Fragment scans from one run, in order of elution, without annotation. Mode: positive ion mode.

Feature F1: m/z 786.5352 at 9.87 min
m/z,Relative
123.090,247
124.087,1000
125.084,260
383.142,119
439.198,168
551.332,194
607.385,138
663.454,473
664.456,186
786.532,107

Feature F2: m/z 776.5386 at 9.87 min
m/z,Relative
110.069,441
112.074,419
113.070,696
114.093,809
115.088,704
495.263,696
551.324,431
607.393,1000
663.447,809
664.465,721

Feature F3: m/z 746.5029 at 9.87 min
m/z,Relative
83.061,1000
327.090,270
439.218,263
495.275,225
552.317,222
607.393,210
663.443,894
664.447,307
665.461,458
746.494,263

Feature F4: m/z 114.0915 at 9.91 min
m/z,Relative
113.070,277
114.091,1000
114.224,25

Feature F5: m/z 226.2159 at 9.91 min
m/z,Relative
97.065,160
97.102,140
114.095,248
144.054,93
167.089,102
214.012,115
226.214,1000

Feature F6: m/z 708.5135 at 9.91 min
m/z,Relative
384.154,243
439.197,331
495.264,463
496.267,214
551.338,147
607.384,215
663.448,456
664.451,162
706.797,170
708.514,1000

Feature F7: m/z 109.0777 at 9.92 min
m/z,Relative
108.075,137
109.077,1000
109.462,54

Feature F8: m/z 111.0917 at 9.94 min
m/z,Relative
100.949,104
111.092,1000

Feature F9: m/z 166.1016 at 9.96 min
m/z,Relative
97.076,111
107.061,185
109.040,119
124.083,135
125.080,49
125.108,99
138.064,88
149.090,90
166.104,1000

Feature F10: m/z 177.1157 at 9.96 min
m/z,Relative
90.979,202
107.965,348
109.077,164
118.066,235
135.925,164
136.090,327
137.073,245
177.116,1000

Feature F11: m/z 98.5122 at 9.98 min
m/z,Relative
77.999,333
78.999,140
82.996,50
87.004,1000
88.004,252
90.946,59
96.008,51
97.007,95

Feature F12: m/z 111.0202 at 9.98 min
m/z,Relative
77.999,135
87.003,1000
90.008,310
91.006,170
96.009,160
97.006,208
99.012,533
100.013,283
109.018,212
111.021,801

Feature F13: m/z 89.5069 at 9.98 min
m/z,Relative
77.002,25
77.998,326
79.938,37
81.937,29
82.997,156
83.997,40
86.005,56
87.003,1000
88.003,67

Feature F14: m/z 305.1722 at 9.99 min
m/z,Relative
172.862,128
173.866,122
208.891,94
217.866,75
246.866,85
258.885,95
264.872,109
280.869,121
281.884,83
305.171,1000

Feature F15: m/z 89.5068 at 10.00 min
m/z,Relative
77.999,186
82.996,43
86.006,22
87.004,1000
88.005,78

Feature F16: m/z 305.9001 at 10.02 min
m/z,Relative
129.877,453
172.861,1000
190.869,448
200.876,463
217.862,611
235.870,717
246.862,858
255.882,557
276.896,707
282.887,675

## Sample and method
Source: Homo sapiens
Instrument: maXis
Preparation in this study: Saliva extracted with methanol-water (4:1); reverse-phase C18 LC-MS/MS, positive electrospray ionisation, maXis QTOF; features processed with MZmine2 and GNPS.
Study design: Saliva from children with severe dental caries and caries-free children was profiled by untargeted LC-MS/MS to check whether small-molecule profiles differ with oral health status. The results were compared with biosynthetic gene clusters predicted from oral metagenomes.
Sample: dentition stage: Primary; method: C18 reverse phase, ESI positive, maXis; clinical group: severe dental caries; material: saliva; extract: methanol-water (4:1)
Data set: Children Saliva
Accession: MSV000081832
